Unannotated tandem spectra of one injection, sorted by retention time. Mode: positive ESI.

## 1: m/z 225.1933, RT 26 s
61.910 50
67.028 50
69.069 50
95.081 50
103.108 50
105.064 50
108.036 50
109.095 100
115.059 50
128.150 50
133.092 50
134.171 50
138.121 50
143.113 43
144.919 43
147.176 43
148.071 43
149.183 43
150.036 50
150.172 43
151.122 43
152.037 43
152.848 43
153.954 43
157.859 43
160.833 43
161.183 43
162.825 43
165.063 43
165.957 43
167.055 43
168.990 50
176.147 50
191.993 50
193.814 50
211.247 50

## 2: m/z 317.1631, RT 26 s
49.019 11
49.931 11
50.939 9
57.071 100
60.902 11
71.050 11
84.076 11
94.038 11
94.864 11
95.086 11
107.054 11
111.999 11
113.003 11
115.059 11
119.090 11
121.069 22
127.070 11
138.137 11
147.084 90
149.101 22
155.052 11
192.972 11
193.992 11
197.034 11
205.030 54
219.119 11
237.150 22
242.148 9
242.852 9
244.049 9
244.779 9
254.150 11
255.063 11
261.098 11
270.075 11
277.945 11

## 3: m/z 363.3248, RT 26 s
45.037 33
55.980 33
57.073 33
71.085 33
80.047 33
85.937 33
89.064 100
123.056 33
133.090 33
147.079 33
149.097 67
163.835 33
171.154 33
178.088 33
179.900 33
181.063 33
213.192 33
214.258 33
223.193 29
224.231 33
226.927 33
228.249 29
230.905 29
239.970 29
241.009 29
248.830 33
252.191 33
263.266 33
266.783 29
267.182 29
267.837 29
283.083 33
286.801 33
319.366 33
326.701 33
346.925 33

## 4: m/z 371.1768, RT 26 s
55.062 6
57.070 18
63.995 6
71.087 12
73.053 6
83.051 24
92.059 6
93.888 6
101.062 100
111.050 24
123.059 6
129.055 79
133.038 12
151.146 6
154.077 6
154.998 6
160.119 6
169.073 6
179.038 6
185.003 6
244.091 6
246.113 6
247.964 6
251.979 6
261.018 6
262.036 12
263.027 29
267.010 18
273.093 6
277.048 12
277.781 6
281.063 6
287.122 6
287.222 6
289.097 6
336.106 12

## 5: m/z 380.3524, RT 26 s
45.033 94
57.073 25
60.044 25
62.039 12
71.089 37
73.065 25
78.978 12
85.105 37
89.060 100
97.039 12
99.112 12
103.011 12
105.114 12
129.066 12
133.088 25
135.002 12
151.996 12
161.922 12
195.126 12
199.804 12
203.041 12
214.104 12
257.069 12
263.029 12
265.114 12
279.113 12
285.992 11
287.177 11
290.152 12
300.216 12
305.263 12
321.225 12
334.940 12
363.312 12
366.020 12
366.727 12

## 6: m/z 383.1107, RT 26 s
141.074 3
153.009 3
197.064 6
261.034 100
273.102 9
274.109 3
289.061 14
355.074 11
383.108 47

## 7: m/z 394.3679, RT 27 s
47.017 9
65.077 9
89.062 35
91.082 9
102.104 9
109.141 9
113.140 9
115.092 9
136.098 9
141.081 9
153.006 18
168.092 9
179.063 9
208.900 9
209.142 9
211.102 9
225.126 9
232.092 18
244.990 9
254.910 9
257.042 9
258.147 9
261.029 100
265.203 9
271.081 9
273.105 9
275.724 9
276.046 9
289.061 27
301.086 9
302.147 9
317.122 9
325.843 9
334.009 9
355.079 18
383.105 89

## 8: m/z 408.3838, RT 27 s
45.036 100
71.088 50
75.913 50
89.063 100
97.099 50
114.136 50
127.147 50
133.078 50
146.028 50
156.035 50
163.920 50
181.067 50
189.124 100
221.857 50
250.218 43
252.899 43
253.121 43
257.082 43
286.870 50
293.111 43
300.118 43
300.998 43
302.983 43
305.373 43
306.076 43
307.856 43
308.241 43
309.743 50
310.956 43
311.819 43
313.215 43
337.253 50
371.856 50
373.150 50
397.013 100
397.218 50

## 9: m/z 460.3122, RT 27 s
43.073 4
45.035 8
57.072 4
58.941 4
69.067 4
70.879 4
71.089 8
85.097 4
89.062 100
93.903 8
99.126 4
107.070 8
113.139 4
127.152 4
133.090 20
151.110 8
159.078 4
169.210 4
176.892 4
177.121 12
181.071 4
195.126 52
196.234 4
202.909 4
213.216 4
227.991 4
231.268 8
256.970 4
257.263 8
284.234 4
319.291 4
345.098 4
363.141 4
363.323 52
406.809 4
423.480 4

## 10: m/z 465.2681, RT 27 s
50.065 13
57.916 13
73.048 13
83.901 13
89.060 27
108.879 13
112.111 13
123.881 13
139.030 13
165.072 13
176.819 13
177.120 40
179.166 13
195.129 27
204.146 27
225.173 27
235.211 13
239.881 13
280.124 13
304.926 13
308.806 13
315.118 13
341.242 13
347.103 13
363.320 27
368.120 13
368.668 13
379.146 13
385.309 100
388.882 13
392.264 13
420.039 13
425.269 13
432.060 13
438.131 13
438.873 13

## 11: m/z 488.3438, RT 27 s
45.033 67
60.027 33
67.064 33
69.069 33
80.896 33
85.107 67
89.059 33
107.075 33
118.893 33
122.025 33
123.855 33
127.146 33
133.091 33
136.065 67
151.095 33
177.114 33
179.902 33
186.998 33
195.127 67
196.981 33
282.927 33
291.893 33
321.021 33
333.367 33
340.666 33
358.171 33
365.163 67
366.039 67
369.008 33
376.178 33
385.317 100
391.366 100
393.094 67
419.979 67
444.727 33
474.975 67

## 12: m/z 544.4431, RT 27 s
42.060 33
78.946 33
79.935 33
89.063 67
97.107 33
97.869 33
113.145 33
129.913 33
133.088 67
137.077 33
175.107 33
177.120 67
196.215 33
221.115 33
231.183 33
233.200 33
243.144 33
289.260 33
315.236 33
322.953 33
325.798 33
333.298 33
340.785 33
350.300 33
351.882 33
354.013 33
357.679 33
367.810 33
388.893 33
391.330 33
413.286 33
415.292 33
450.200 33
461.183 33
471.346 67
527.408 100

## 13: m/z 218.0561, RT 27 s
72.075 33
95.065 67
96.035 67
107.038 33
112.997 33
123.062 33
128.056 33
138.081 100
138.817 29
138.978 29
140.963 29
143.034 29
143.864 29
144.036 33
144.838 29
147.047 29
149.912 29
155.044 29
155.956 29
159.116 29
161.063 29
163.019 29
163.955 29
165.044 29
165.975 29
168.054 29
169.963 29
172.156 29
175.880 29
176.957 29
177.193 29
180.050 33
181.995 29
182.223 29
182.908 29
201.256 33

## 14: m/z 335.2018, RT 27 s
41.039 18
43.061 18
55.057 52
57.071 52
67.053 52
69.072 100
71.087 35
79.052 18
81.074 52
83.090 52
85.107 35
87.026 18
93.074 18
95.086 52
97.107 35
99.084 18
101.063 35
107.090 52
109.106 52
111.088 18
113.103 18
114.072 18
115.075 52
121.104 35
123.115 18
127.092 18
135.118 70
149.029 35
150.168 18
163.156 18
175.887 18
237.239 35
247.020 18
255.193 18
257.170 18
261.132 35

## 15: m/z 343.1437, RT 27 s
46.041 50
69.072 50
71.051 100
101.032 50
105.036 50
121.106 50
131.081 50
135.124 50
169.128 50
240.242 50
246.749 43
249.023 43
249.203 50
251.121 43
254.083 43
255.085 43
255.948 43
260.127 43
260.301 43
260.986 50
263.075 43
264.040 43
265.884 43
266.243 43
267.139 43
267.847 43
269.194 43
274.293 43
275.110 43
279.174 43
280.884 50
287.916 50
289.786 50
320.384 50
324.756 50
325.225 50

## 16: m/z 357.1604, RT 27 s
40.043 50
60.979 43
102.898 50
107.048 50
113.071 50
117.065 50
136.067 100
156.814 50
164.051 50
176.176 50
180.008 50
216.072 50
217.968 50
221.119 50
223.977 50
237.027 50
250.182 50
250.994 100
255.186 50
257.305 50
265.829 50
266.170 43
267.764 43
268.196 43
269.247 43
269.831 43
270.704 43
271.734 43
277.882 50
287.909 100
295.877 50
298.081 50
310.025 50
313.902 50
318.709 50
350.008 50

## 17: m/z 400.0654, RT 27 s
63.041 17
64.917 17
97.066 20
108.908 40
112.047 20
115.004 20
122.098 20
136.065 100
140.030 20
158.099 20
186.031 20
196.061 20
206.092 20
238.989 20
256.083 20
257.087 20
261.020 20
269.258 20
271.067 20
272.093 20
306.017 80
311.127 17
311.891 17
312.343 17
313.078 17
313.949 20
316.027 17
324.047 20
331.871 40
340.920 20
349.120 20
358.898 60
359.859 20
372.225 20
382.308 40
400.060 40

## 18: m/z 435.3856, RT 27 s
48.974 50
98.989 100
117.982 50
136.065 100
142.819 50
192.019 50
204.150 50
220.132 50
225.046 50
248.983 50
252.131 50
270.052 43
271.090 50
285.111 50
306.022 50
306.809 50
311.874 43
312.800 43
316.902 43
318.157 43
319.113 43
319.311 43
321.384 43
322.107 43
323.016 43
323.375 43
344.247 50
347.808 50
358.908 50
400.116 50
401.216 50
401.366 50
409.657 50
412.281 50
417.175 50
430.682 50

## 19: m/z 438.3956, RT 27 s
47.063 33
71.085 67
89.060 100
105.056 33
117.119 33
133.093 67
136.044 33
144.132 33
165.050 33
166.978 33
172.936 33
177.118 33
203.121 33
206.147 67
239.165 33
279.757 33
282.261 33
295.119 29
298.720 29
300.125 29
303.208 29
318.149 33
339.738 29
343.426 29
344.190 29
349.950 29
351.374 29
352.381 29
352.967 29
353.733 29
364.446 33
383.901 33
394.268 33
397.111 33
421.365 33
429.723 33

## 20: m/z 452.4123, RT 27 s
45.036 67
46.051 33
73.058 33
85.101 33
89.062 100
118.964 33
129.051 33
133.087 100
136.072 67
145.092 33
162.106 33
239.154 33
243.760 33
244.742 33
248.048 33
281.230 33
314.121 29
316.382 29
316.997 29
319.665 29
320.060 29
321.175 29
322.718 29
323.857 29
327.179 29
328.176 29
369.656 33
391.341 33
399.063 33
411.124 33
417.150 33
421.238 67
423.992 33
426.240 33
435.370 33
444.452 33

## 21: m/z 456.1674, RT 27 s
46.063 50
57.977 50
71.047 50
78.002 50
89.975 50
117.089 50
131.965 100
136.073 50
167.922 50
223.268 50
251.083 50
264.081 50
273.944 50
287.999 50
290.006 50
302.006 100
303.018 100
308.263 50
311.090 50
317.030 100
332.060 50
335.359 43
336.111 43
339.078 43
339.337 43
340.054 43
340.772 43
341.920 43
342.354 43
343.856 43
345.069 50
346.765 43
383.290 50
409.478 50
425.988 50
437.669 100

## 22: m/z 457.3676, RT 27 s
45.044 20
77.022 20
89.116 20
107.049 20
117.039 20
152.900 20
200.962 20
207.880 20
228.044 20
230.154 20
247.078 20
253.937 20
256.211 20
290.959 20
296.010 20
297.230 20
298.033 20
302.998 20
321.202 20
326.376 17
329.208 17
331.031 20
332.037 20
334.677 20
349.219 20
354.394 20
373.060 20
378.197 20
402.845 20
419.849 20
421.290 20
430.857 80
439.094 20
443.859 20
444.884 20
457.364 100

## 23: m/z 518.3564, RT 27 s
55.010 25
89.066 25
97.102 25
101.093 25
130.881 25
133.087 25
136.063 50
151.096 25
159.068 100
162.838 25
165.120 25
227.132 25
239.163 75
249.229 25
257.224 25
261.084 25
265.091 25
269.007 25
271.280 50
303.945 21
304.754 21
307.854 21
308.999 21
314.094 25
316.180 50
320.050 25
341.289 25
357.775 25
367.347 25
381.317 75
421.385 100
423.332 25
457.364 25
467.905 25
500.369 25
511.677 25

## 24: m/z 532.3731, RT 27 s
73.027 17
89.060 17
97.102 9
105.007 17
115.024 35
117.094 9
123.015 17
127.152 17
133.091 17
143.022 100
150.946 9
153.121 9
160.854 9
161.032 26
166.971 9
177.121 17
185.188 9
197.238 9
204.831 9
211.911 9
221.140 9
239.161 26
242.962 9
250.069 9
255.256 9
256.132 9
276.139 9
285.277 9
301.142 9
305.113 9
305.218 9
329.234 26
341.312 9
369.191 9
378.892 9
435.388 35

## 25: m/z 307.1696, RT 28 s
41.041 6
43.060 6
53.027 3
55.055 52
57.071 16
59.050 6
67.054 33
69.072 100
71.055 16
74.006 3
77.041 6
79.058 10
81.072 49
83.084 43
85.068 19
87.044 6
93.071 27
95.087 51
97.103 31
99.082 6
101.063 16
107.087 27
109.105 28
111.084 13
113.127 3
115.078 13
120.050 6
121.104 13
123.123 6
125.100 21
135.121 16
139.113 10
149.137 16
153.133 6
209.191 6
223.993 6

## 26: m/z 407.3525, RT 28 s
50.947 43
54.985 43
57.074 50
69.076 100
71.085 50
73.052 50
81.074 100
83.086 100
89.062 50
95.087 100
107.072 50
109.056 50
127.130 50
133.088 50
152.039 50
199.927 50
209.225 50
213.880 50
227.111 50
248.048 50
249.265 50
251.839 43
258.983 50
269.196 50
283.315 43
287.227 43
287.713 43
288.097 43
288.729 43
288.897 50
289.776 43
295.965 43
297.213 43
325.263 50
388.801 50
392.281 50

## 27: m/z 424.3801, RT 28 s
40.908 5
45.035 10
57.068 5
71.083 5
72.943 5
82.064 5
85.097 5
89.062 100
99.120 10
133.090 10
153.129 5
163.102 5
177.135 5
209.097 5
219.257 5
224.084 5
228.005 5
239.165 5
261.982 4
262.838 4
264.006 5
265.155 4
277.219 4
278.846 4
281.978 4
287.215 5
300.929 4
303.348 4
317.122 5
317.225 5
329.165 5
352.864 5
371.734 5
378.227 5
383.083 5
407.450 5

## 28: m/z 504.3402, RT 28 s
71.085 24
89.062 59
102.089 12
133.087 36
148.068 12
169.196 12
179.014 12
195.129 12
196.067 12
210.865 12
239.154 36
248.983 12
257.267 12
289.059 12
291.194 24
294.026 12
307.930 10
313.230 10
313.949 10
327.382 12
356.885 12
360.027 10
365.098 10
367.430 10
367.737 12
368.681 10
369.435 10
371.201 10
373.055 10
375.194 10
380.253 10
381.081 10
385.704 10
407.351 100
458.020 12
487.401 12

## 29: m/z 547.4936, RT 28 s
47.983 20
55.013 20
67.057 40
101.130 20
209.935 20
237.228 40
249.036 20
337.111 20
402.775 17
407.331 20
410.862 17
411.423 17
414.230 17
414.897 17
416.699 17
417.084 17
417.776 17
418.264 17
418.839 17
426.014 17
426.844 17
427.198 17
430.227 17
431.257 17
447.982 20
451.376 20
469.386 20
490.045 20
501.394 20
509.222 20
512.427 20
521.807 80
524.813 20
534.809 20
543.895 20
547.500 100

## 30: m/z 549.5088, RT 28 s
43.013 14
51.937 14
61.064 14
69.067 14
84.067 14
89.067 14
93.124 14
99.119 14
107.998 14
109.105 14
117.092 29
128.991 14
133.090 29
134.092 14
177.125 29
178.124 14
196.128 14
214.233 14
237.232 14
239.250 29
257.227 14
258.267 29
283.192 14
284.201 14
302.372 14
303.811 14
308.295 29
319.331 14
326.902 14
393.995 14
423.277 14
452.380 100
521.788 29
523.790 43
536.809 43
547.477 29

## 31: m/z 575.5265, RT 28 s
69.074 11
81.053 11
83.086 11
89.059 11
97.103 11
105.850 11
127.006 11
131.076 11
135.118 11
195.167 11
265.258 11
275.033 11
376.099 9
379.149 9
379.469 9
392.167 11
400.344 11
406.027 11
411.372 11
420.339 9
448.871 9
449.759 9
450.955 11
451.382 9
452.203 9
452.371 11
454.912 9
456.076 9
456.349 9
463.492 11
505.727 11
523.774 11
540.413 11
549.511 21
557.476 11
575.525 100

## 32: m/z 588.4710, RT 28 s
45.060 50
89.066 50
111.130 50
113.134 50
133.087 100
181.942 50
205.173 50
231.180 50
277.191 50
323.766 50
358.065 43
359.364 43
360.115 43
360.700 43
368.104 50
376.758 43
377.367 43
383.314 50
416.977 50
417.396 43
430.519 43
431.523 43
432.265 43
434.470 43
436.943 50
437.202 43
438.366 43
443.205 43
443.401 43
471.349 50
515.393 50
535.221 50
571.459 50
575.302 50
575.545 100
588.472 100

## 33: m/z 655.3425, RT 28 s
53.914 10
58.942 10
105.071 10
186.037 10
260.099 10
277.156 10
289.269 10
337.008 10
369.189 10
393.214 8
430.919 8
440.777 8
441.160 8
442.070 8
445.344 8
450.314 8
451.519 8
453.286 8
456.845 8
457.677 8
459.823 8
459.953 8
461.090 8
461.506 8
464.539 8
470.032 10
476.149 10
476.882 10
481.956 10
543.227 10
564.262 10
571.462 10
597.442 10
599.288 20
638.134 20
655.343 100

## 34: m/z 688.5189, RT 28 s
80.886 25
81.101 25
111.121 50
204.809 25
217.150 25
221.014 50
223.075 25
256.292 25
347.116 50
357.079 25
359.223 25
372.664 25
387.243 25
412.147 25
431.108 25
433.089 25
467.920 25
473.362 25
476.130 21
476.397 21
477.180 21
478.378 21
481.401 21
482.218 21
484.755 25
485.566 21
486.016 21
488.550 21
489.837 21
491.200 21
498.704 25
534.448 25
538.872 25
547.506 100
599.295 50
655.375 25

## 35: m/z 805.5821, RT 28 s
69.896 11
81.080 11
91.031 11
123.115 11
147.074 11
177.809 11
201.169 11
238.726 11
264.101 11
267.276 21
269.189 11
285.265 11
293.234 11
307.826 11
311.251 21
313.267 21
339.267 11
341.315 21
357.249 11
369.278 11
385.282 11
387.469 11
393.931 11
397.319 11
399.332 11
406.271 21
409.922 11
458.306 11
460.299 21
493.489 11
547.503 21
552.321 11
555.854 11
584.755 11
651.564 100
788.566 32

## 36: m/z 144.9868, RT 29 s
62.925 100
103.948 23
131.956 10

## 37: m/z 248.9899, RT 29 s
51.969 11
52.076 11
53.909 11
59.050 13
62.982 100
103.960 13
105.980 13
108.056 13
125.954 13
129.035 13
131.964 13
133.985 13
149.121 13
163.090 11
168.081 11
169.028 38
170.065 11
171.134 11
172.868 11
173.986 11
176.070 11
176.976 11
177.140 11
178.116 11
178.978 11
179.938 11
181.092 11
181.219 11
185.780 11
186.954 11
188.086 11
196.944 13
205.095 13
232.038 13
233.135 13
234.903 13

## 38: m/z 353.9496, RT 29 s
59.051 6
62.929 24
87.049 6
147.993 6
182.088 6
195.184 6
198.776 6
223.983 12
234.888 5
236.867 5
238.262 5
239.178 6
240.090 6
243.181 5
244.155 5
245.289 5
247.067 6
250.076 5
250.193 5
251.126 5
260.210 5
260.326 5
263.999 5
272.112 5
275.183 5
277.994 6
280.178 12
285.064 6
285.911 100
312.917 24
313.917 67
330.932 12
331.940 6
335.079 6
340.928 64
341.923 30

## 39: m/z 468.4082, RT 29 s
45.035 23
57.070 17
69.078 6
71.088 17
73.064 11
83.084 6
85.101 23
89.060 100
97.104 11
99.117 6
103.084 6
110.095 6
113.137 17
117.092 11
122.905 6
127.147 6
133.093 37
169.203 6
177.116 23
199.123 6
200.156 6
213.233 11
219.038 6
221.098 6
240.142 6
261.052 6
283.195 11
285.949 6
301.278 6
303.118 6
341.930 6
344.234 6
346.977 6
353.365 11
363.307 6
451.373 17

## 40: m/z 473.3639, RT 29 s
57.074 12
89.063 12
97.107 12
114.067 12
138.928 12
141.915 12
148.847 12
149.029 25
165.097 12
197.925 12
214.241 12
223.989 25
313.190 11
317.826 11
320.077 12
339.052 11
344.730 11
344.983 11
345.273 11
346.106 11
346.417 11
347.074 11
350.855 11
351.345 12
352.296 11
354.105 11
355.686 11
356.391 11
361.167 12
378.216 12
404.901 12
417.230 12
419.962 25
428.902 12
446.962 25
473.359 100

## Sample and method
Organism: Homo sapiens
Mass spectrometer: ABI Sciex 6600 TripleTOF
Study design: Untargeted metabolomics of MCF-7 breast cancer cells comparing control cells with YEATS4 knockdown cells. The study tests how this histone crotonylation reader affects fatty acid metabolism. Pooled QC samples were also run.
Genotype: wild type
Material: breast cancer cells
Strain: MCF-7
This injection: chromatography: Reversed phase; ACQUITY UPLC BEH Amide (100 x 2.1mm,1.7um); treatment: Wild-type
Project: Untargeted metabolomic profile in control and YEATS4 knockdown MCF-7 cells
